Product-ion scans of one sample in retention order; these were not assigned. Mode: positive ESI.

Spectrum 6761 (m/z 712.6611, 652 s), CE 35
abundant (over 33%): 89.060, 133.087, 165.093, 369.355 | less abundant (8 to 33%): 85.102, 87.045, 95.086, 105.953, 177.114, 199.778, 298.106, 344.233, 355.072, 397.215, 413.242, 418.380, 439.383, 467.413, 484.345, 552.977, 694.664

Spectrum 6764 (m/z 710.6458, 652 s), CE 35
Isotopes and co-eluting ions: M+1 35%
abundant (over 33%): 89.060, 369.355, 440.212, 441.212, 496.273, 497.276, 609.405, 665.467, 692.699, 710.648 | less abundant (8 to 33%): 118.955, 133.087, 165.092, 185.162, 196.142, 277.218, 295.229, 356.673, 431.946, 495.273

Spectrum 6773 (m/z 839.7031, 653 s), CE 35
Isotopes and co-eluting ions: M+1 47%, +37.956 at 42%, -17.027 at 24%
abundant (over 33%): 411.338 | less abundant (8 to 33%): 165.091, 839.697 | low abundance (up to 8%): 160.069, 160.076, 195.922, 239.206, 287.882, 421.796, 821.739

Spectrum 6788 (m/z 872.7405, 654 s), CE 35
abundant (over 33%): 165.091, 872.744 | less abundant (8 to 33%): 94.872, 118.897, 149.133, 169.200, 276.873, 312.180, 329.712, 410.997, 415.382, 430.377, 443.365, 444.366, 732.872

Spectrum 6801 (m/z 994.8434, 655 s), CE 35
abundant (over 33%): 98.917, 103.946, 118.898, 142.108, 143.844, 152.859, 285.260, 569.762, 591.763, 852.093, 976.853

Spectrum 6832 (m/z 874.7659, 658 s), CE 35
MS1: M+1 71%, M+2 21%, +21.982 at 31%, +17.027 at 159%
abundant (over 33%): 165.091 | less abundant (8 to 33%): 166.095, 429.374, 430.377 | low abundance (up to 8%): 137.096, 162.930, 163.201, 173.082, 205.123, 239.165, 276.083, 576.514, 623.750, 729.747, 745.778

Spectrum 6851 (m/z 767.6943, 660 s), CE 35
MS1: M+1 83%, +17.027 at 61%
abundant (over 33%): 94.894, 127.947, 159.977, 188.771, 495.788, 675.604, 711.830, 767.697

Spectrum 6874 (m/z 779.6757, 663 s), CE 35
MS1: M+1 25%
abundant (over 33%): 89.060, 92.981, 115.896, 116.970, 133.086, 138.845, 204.199, 216.177, 267.213, 326.293, 343.162, 379.982, 435.705, 442.696, 512.346, 632.641

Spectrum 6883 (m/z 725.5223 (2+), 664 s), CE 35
abundant (over 33%): 133.086, 173.460 | less abundant (8 to 33%): 165.092, 177.112, 221.138, 249.316, 443.317, 481.425, 591.875, 673.833, 708.674, 727.026, 1075.386, 1419.997 | low abundance (up to 8%): 171.292, 188.776, 269.189, 284.364, 292.735, 318.378, 379.735, 418.695

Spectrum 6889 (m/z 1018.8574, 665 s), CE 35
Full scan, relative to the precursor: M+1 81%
abundant (over 33%): 534.526 | less abundant (8 to 33%): 266.284, 284.295, 552.536, 632.503, 650.514 | low abundance (up to 8%): 169.787, 264.978, 268.264, 298.312, 301.053, 334.357, 369.353, 400.255, 414.191, 500.078, 516.515, 620.036, 852.156, 916.670, 917.373, 1018.844

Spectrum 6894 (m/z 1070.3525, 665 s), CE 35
abundant (over 33%): 120.151, 146.830, 225.044, 254.128, 356.228, 422.073, 829.965

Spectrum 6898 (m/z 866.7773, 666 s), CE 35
abundant (over 33%): 95.086, 102.867, 107.859, 109.101, 113.926, 158.808, 309.093, 416.353, 434.364, 435.367, 438.395, 593.510, 665.594, 771.388, 803.704, 821.713

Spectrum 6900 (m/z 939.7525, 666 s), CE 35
abundant (over 33%): 107.956, 147.001, 202.110, 335.159, 383.232, 397.964, 555.440, 690.911, 742.509, 764.631, 806.679

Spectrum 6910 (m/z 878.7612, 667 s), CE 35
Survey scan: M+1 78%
abundant (over 33%): 285.113, 815.693 | less abundant (8 to 33%): 133.086, 271.097, 536.386, 549.395, 843.686 | low abundance (up to 8%): 95.085, 137.060, 151.075, 165.091, 167.070, 177.090, 177.113, 205.086, 216.120, 257.118, 270.089, 283.097, 392.130, 679.414, 861.613

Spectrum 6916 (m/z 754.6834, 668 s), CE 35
abundant (over 33%): 89.060, 111.117, 115.126, 115.933, 138.082, 174.996, 207.056, 288.852, 306.187, 340.205, 351.239, 390.923, 392.334, 454.524, 524.959, 541.452, 612.086, 727.902, 736.725 | less abundant (8 to 33%): 93.909

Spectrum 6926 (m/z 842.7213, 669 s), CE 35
abundant (over 33%): 89.060, 95.086, 108.064, 134.137, 143.863, 171.856, 196.218, 256.941, 365.106, 545.456, 547.476, 599.503

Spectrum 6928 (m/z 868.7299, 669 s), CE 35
abundant (over 33%): 123.166, 137.146, 152.087, 165.091, 166.895, 278.774, 343.948, 395.900, 485.252, 636.470, 663.625, 796.272

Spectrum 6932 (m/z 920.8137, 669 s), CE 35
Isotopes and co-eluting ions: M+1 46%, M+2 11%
abundant (over 33%): 429.374 | less abundant (8 to 33%): 165.091 | low abundance (up to 8%): 95.086, 133.086, 163.112, 177.112, 191.107, 205.123, 219.138, 264.847, 601.520, 603.537, 605.552, 618.063, 863.392

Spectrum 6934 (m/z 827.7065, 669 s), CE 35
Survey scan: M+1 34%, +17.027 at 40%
abundant (over 33%): 399.336, 827.704 | less abundant (8 to 33%): 160.076, 165.091 | low abundance (up to 8%): 103.851, 109.101, 110.068, 156.904, 165.037, 225.969, 239.189, 291.795, 307.064, 316.895, 445.401, 466.232, 665.629

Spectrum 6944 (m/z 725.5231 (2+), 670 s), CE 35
abundant (over 33%): 133.086, 173.457, 443.317, 708.713 | less abundant (8 to 33%): 165.091, 173.467, 177.112, 178.115, 200.814, 429.016, 443.688, 481.426, 663.683, 681.694, 709.617, 812.477 | low abundance (up to 8%): 133.551, 134.090, 143.733, 144.267, 158.261

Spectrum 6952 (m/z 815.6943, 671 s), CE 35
abundant (over 33%): 285.113, 385.323, 386.326, 387.330, 815.690 | less abundant (8 to 33%): 124.954, 130.919, 132.106, 154.824, 165.091, 177.113, 179.042, 193.969, 196.082, 226.851, 231.851, 248.211, 265.972, 347.106, 549.394, 649.872, 678.003

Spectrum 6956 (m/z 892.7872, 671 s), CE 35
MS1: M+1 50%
abundant (over 33%): 165.091, 429.374 | less abundant (8 to 33%): 166.095, 205.123, 577.521, 593.514, 619.528 | low abundance (up to 8%): 95.086, 123.117, 133.086, 137.096, 168.861, 177.091, 179.071, 233.137, 263.263, 427.356, 430.378, 581.878, 592.509, 608.440, 874.733

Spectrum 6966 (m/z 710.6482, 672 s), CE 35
abundant (over 33%): 89.060, 133.087, 367.341, 441.215, 497.278, 553.338, 609.405, 665.468, 678.610, 692.699 | less abundant (8 to 33%): 152.131, 186.805, 193.221, 243.949, 256.860, 328.085, 330.085, 443.003, 444.321, 496.273, 552.334, 659.667

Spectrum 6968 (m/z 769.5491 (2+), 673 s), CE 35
abundant (over 33%): 133.086, 173.454, 173.464, 177.113 | less abundant (8 to 33%): 131.070, 221.139, 243.151, 265.165, 341.343, 486.013, 724.722, 751.739, 769.551, 923.182, 1030.623, 1080.799, 1092.679 | low abundance (up to 8%): 154.830, 411.315, 431.537, 532.554, 551.545

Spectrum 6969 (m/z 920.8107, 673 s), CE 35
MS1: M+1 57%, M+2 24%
abundant (over 33%): 429.374 | less abundant (8 to 33%): 165.091 | low abundance (up to 8%): 133.086, 163.112, 177.091, 191.107, 205.122, 233.154, 601.520, 603.535, 605.553, 857.734

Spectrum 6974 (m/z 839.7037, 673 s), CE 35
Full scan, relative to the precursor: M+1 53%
abundant (over 33%): 411.338 | less abundant (8 to 33%): 160.076, 165.091

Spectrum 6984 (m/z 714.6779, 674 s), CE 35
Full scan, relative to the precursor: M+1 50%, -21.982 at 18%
abundant (over 33%): 82.111, 92.872, 142.911, 220.242, 299.260, 316.230, 374.848, 404.355, 714.679 | less abundant (8 to 33%): 405.944

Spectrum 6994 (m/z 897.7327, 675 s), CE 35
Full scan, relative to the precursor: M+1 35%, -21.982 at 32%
abundant (over 33%): 469.366, 897.735 | less abundant (8 to 33%): 165.091, 451.356 | low abundance (up to 8%): 153.025, 159.209, 162.964, 262.742, 792.693

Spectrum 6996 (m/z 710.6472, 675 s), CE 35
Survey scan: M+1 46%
abundant (over 33%): 89.060, 133.087, 367.339, 369.354, 440.209, 496.275, 497.278, 552.335, 553.341, 609.403, 665.465, 665.559, 710.641 | less abundant (8 to 33%): 91.000, 185.872, 284.098, 363.979, 408.985, 441.212, 449.481, 692.698

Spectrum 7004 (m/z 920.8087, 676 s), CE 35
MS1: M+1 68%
abundant (over 33%): 429.374 | less abundant (8 to 33%): 165.091 | low abundance (up to 8%): 133.086, 163.112, 205.123, 219.139, 601.519, 603.535, 605.552, 885.792

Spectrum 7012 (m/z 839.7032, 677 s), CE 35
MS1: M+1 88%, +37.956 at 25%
abundant (over 33%): 411.338, 412.341 | less abundant (8 to 33%): 160.076, 165.091 | low abundance (up to 8%): 161.079, 166.094, 206.038, 500.131

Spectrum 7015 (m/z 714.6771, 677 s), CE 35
abundant (over 33%): 118.942, 140.042, 190.833, 215.813, 271.101, 413.161, 508.411, 548.706, 561.219, 578.389, 714.682

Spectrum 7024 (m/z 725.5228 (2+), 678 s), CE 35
abundant (over 33%): 133.086, 147.362, 173.463, 177.113, 443.317, 709.613 | less abundant (8 to 33%): 147.342, 147.353, 147.381, 166.358, 179.071, 198.850, 199.125, 222.142, 243.147, 447.710, 476.767, 671.934, 677.600, 727.028, 953.496, 1030.892

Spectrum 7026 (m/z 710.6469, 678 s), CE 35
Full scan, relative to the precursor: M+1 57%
abundant (over 33%): 89.060, 133.087, 183.778, 385.151, 397.386, 406.830, 439.783, 493.441, 496.273, 497.279, 553.340, 609.405, 665.468, 665.559 | less abundant (8 to 33%): 88.122, 182.856, 539.132

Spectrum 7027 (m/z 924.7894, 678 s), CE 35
abundant (over 33%): 114.103, 141.043, 165.091, 210.223, 265.303, 282.790, 527.660, 529.044, 541.275, 685.530, 723.955, 791.688

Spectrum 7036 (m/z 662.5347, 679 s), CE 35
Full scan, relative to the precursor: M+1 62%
abundant (over 33%): 662.535 | low abundance (up to 8%): 89.060, 102.095, 153.119, 170.201, 197.802, 210.214, 303.777, 454.317, 606.511

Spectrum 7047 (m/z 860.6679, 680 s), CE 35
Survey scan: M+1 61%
abundant (over 33%): 95.085, 121.101, 133.086, 197.081, 235.098, 237.111, 241.837, 281.780, 752.469 | less abundant (8 to 33%): 104.936

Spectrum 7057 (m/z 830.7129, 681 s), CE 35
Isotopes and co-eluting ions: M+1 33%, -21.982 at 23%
abundant (over 33%): 299.128, 830.711 | less abundant (8 to 33%): 284.105, 285.111, 300.131, 400.341, 551.406, 564.413 | low abundance (up to 8%): 151.075, 165.091, 266.210, 271.133, 293.324, 297.113, 399.337, 401.346, 454.681, 550.401, 563.411, 575.361, 777.745, 802.672

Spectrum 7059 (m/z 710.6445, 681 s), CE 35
abundant (over 33%): 89.060, 440.210, 496.275, 497.279, 609.404, 665.466, 665.556, 678.606 | less abundant (8 to 33%): 87.044, 133.087, 441.214, 553.338, 635.593

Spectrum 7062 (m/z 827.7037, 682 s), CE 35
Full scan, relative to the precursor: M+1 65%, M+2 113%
abundant (over 33%): 399.338 | less abundant (8 to 33%): 160.076, 165.091 | low abundance (up to 8%): 827.701

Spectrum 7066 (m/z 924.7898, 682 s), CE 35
abundant (over 33%): 95.925, 133.086, 165.091, 177.112, 209.088, 265.194, 313.706 | less abundant (8 to 33%): 98.072, 98.914

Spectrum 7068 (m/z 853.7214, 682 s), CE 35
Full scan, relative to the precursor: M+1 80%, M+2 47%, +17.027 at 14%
abundant (over 33%): 425.354 | less abundant (8 to 33%): 160.076, 165.091 | low abundance (up to 8%): 853.717

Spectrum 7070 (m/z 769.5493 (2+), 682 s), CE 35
abundant (over 33%): 133.086, 173.461 | less abundant (8 to 33%): 175.097, 177.112, 221.139, 349.905, 370.536, 385.369 | low abundance (up to 8%): 143.706, 153.160, 161.118, 216.104, 306.223, 309.192, 327.799, 341.342, 348.954, 377.086, 388.044, 851.595, 979.993, 1136.707

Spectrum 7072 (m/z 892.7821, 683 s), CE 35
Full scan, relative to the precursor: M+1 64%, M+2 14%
abundant (over 33%): 299.128, 829.708 | less abundant (8 to 33%): 165.091, 284.105, 285.113, 550.403, 563.410 | low abundance (up to 8%): 151.076, 271.133, 297.113, 591.500, 619.531

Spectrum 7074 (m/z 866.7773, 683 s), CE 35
abundant (over 33%): 94.085, 94.918, 95.086, 114.959, 133.086, 221.140, 317.017, 438.187, 513.768, 602.052, 671.634, 803.711

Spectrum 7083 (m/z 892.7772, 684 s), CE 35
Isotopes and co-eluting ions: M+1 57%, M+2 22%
abundant (over 33%): 299.128, 831.714 | less abundant (8 to 33%): 285.111, 300.132, 301.134, 565.417, 830.711 | low abundance (up to 8%): 95.086, 121.102, 151.076, 272.137, 284.105, 297.112, 550.398, 551.405, 552.410, 564.414, 575.503, 579.535, 597.484, 599.504, 603.534

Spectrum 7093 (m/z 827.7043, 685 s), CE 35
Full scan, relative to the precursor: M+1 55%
abundant (over 33%): 399.338 | less abundant (8 to 33%): 160.076, 165.091 | low abundance (up to 8%): 827.702

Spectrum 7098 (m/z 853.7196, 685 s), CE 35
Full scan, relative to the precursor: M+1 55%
abundant (over 33%): 425.354 | less abundant (8 to 33%): 160.076 | low abundance (up to 8%): 165.091, 853.718

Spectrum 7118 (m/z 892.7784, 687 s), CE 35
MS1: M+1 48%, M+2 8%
abundant (over 33%): 299.128, 829.708 | less abundant (8 to 33%): 165.091, 285.113, 429.374, 550.403, 563.410, 577.520, 619.530 | low abundance (up to 8%): 95.086, 109.101, 151.076, 191.107, 271.133, 284.105, 297.113, 415.358, 493.391, 575.504, 591.500, 593.515, 601.521

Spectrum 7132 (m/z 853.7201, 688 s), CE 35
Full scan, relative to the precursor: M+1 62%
abundant (over 33%): 425.354 | less abundant (8 to 33%): 160.076 | low abundance (up to 8%): 165.091, 761.626, 853.710

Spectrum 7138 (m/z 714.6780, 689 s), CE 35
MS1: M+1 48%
abundant (over 33%): 430.316, 696.612 | less abundant (8 to 33%): 89.060, 299.259 | low abundance (up to 8%): 83.052, 165.092, 385.956, 453.430, 631.224

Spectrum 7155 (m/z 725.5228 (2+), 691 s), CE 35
abundant (over 33%): 133.086, 173.462 | less abundant (8 to 33%): 134.090, 177.112, 200.957, 219.463, 221.139, 302.800, 516.739, 718.009, 873.537, 1082.793 | low abundance (up to 8%): 158.630, 162.059, 162.829, 180.312, 210.391, 219.271, 255.433, 335.237, 424.262, 452.398

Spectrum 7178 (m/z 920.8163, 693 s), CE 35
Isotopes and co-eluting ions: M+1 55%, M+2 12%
abundant (over 33%): 165.091, 429.374 | less abundant (8 to 33%): 133.086 | low abundance (up to 8%): 95.086, 97.101, 109.101, 135.117, 163.112, 177.112, 466.238, 599.504, 601.519, 603.528, 604.544, 605.543, 619.529, 620.539, 667.272, 845.187, 857.743, 903.661, 920.826

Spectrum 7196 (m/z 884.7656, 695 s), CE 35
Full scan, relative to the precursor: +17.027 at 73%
abundant (over 33%): 95.086, 118.995, 125.071, 153.066, 186.013, 190.145, 201.100, 211.202, 227.201, 240.885, 289.103, 403.916, 673.451, 851.022, 866.711 | less abundant (8 to 33%): 91.871

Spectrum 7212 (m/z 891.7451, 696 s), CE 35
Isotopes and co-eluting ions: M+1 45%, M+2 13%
abundant (over 33%): 165.091, 179.071 | low abundance (up to 8%): 137.096, 151.076, 179.107, 205.123, 427.360, 429.376, 445.371

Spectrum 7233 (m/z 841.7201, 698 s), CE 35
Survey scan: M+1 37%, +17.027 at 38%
abundant (over 33%): 413.354 | less abundant (8 to 33%): 160.076 | low abundance (up to 8%): 165.091, 841.720

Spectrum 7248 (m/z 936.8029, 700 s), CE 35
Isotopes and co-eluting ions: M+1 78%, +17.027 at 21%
abundant (over 33%): 165.091, 427.358, 429.375, 549.432 | less abundant (8 to 33%): 149.132, 151.076, 153.862, 179.071, 187.882, 209.228, 325.838, 361.447, 390.293, 397.155, 465.088, 591.831, 614.527, 818.733, 873.734, 925.947 | low abundance (up to 8%): 112.888

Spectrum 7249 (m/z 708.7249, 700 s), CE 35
abundant (over 33%): 383.145, 439.208, 495.272, 551.334, 607.397, 663.460, 690.720 | less abundant (8 to 33%): 327.081, 340.361, 368.393, 708.730 | low abundance (up to 8%): 89.060, 95.086, 133.087, 227.202, 278.172, 282.318, 309.744, 312.329, 322.349, 396.424, 672.711

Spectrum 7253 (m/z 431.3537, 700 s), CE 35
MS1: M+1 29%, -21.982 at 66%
abundant (over 33%): 90.977, 111.102, 113.058, 165.091, 222.103, 275.190, 366.452

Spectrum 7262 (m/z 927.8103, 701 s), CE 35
abundant (over 33%): 388.109, 535.920, 569.772, 616.201, 909.855 | less abundant (8 to 33%): 95.086, 142.938, 149.832

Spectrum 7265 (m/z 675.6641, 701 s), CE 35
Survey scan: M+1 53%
abundant (over 33%): 675.664 | low abundance (up to 8%): 89.060, 254.086, 266.213, 357.655, 373.923, 378.361, 404.120

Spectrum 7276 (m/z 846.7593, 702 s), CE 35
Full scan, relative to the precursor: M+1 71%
abundant (over 33%): 575.499, 828.758, 846.768 | less abundant (8 to 33%): 116.059, 175.030, 198.791, 298.752, 370.435, 381.234, 545.327, 786.573

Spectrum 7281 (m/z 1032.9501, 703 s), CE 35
abundant (over 33%): 103.139, 105.070, 107.086, 121.101, 164.124, 167.910, 189.050, 212.799, 274.826, 343.397, 372.249, 385.898, 419.435, 430.278, 452.813, 570.284, 891.112

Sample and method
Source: Homo sapiens
MS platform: Obitrap ID-X Tribrid
Study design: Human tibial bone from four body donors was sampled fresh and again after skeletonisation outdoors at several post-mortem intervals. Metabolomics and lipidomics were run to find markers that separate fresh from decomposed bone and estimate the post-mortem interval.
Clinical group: deceased body donor
Time: 219 days post-mortem
Method: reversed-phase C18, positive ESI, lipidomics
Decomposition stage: Skeletonised
Material: tibial bone
Title: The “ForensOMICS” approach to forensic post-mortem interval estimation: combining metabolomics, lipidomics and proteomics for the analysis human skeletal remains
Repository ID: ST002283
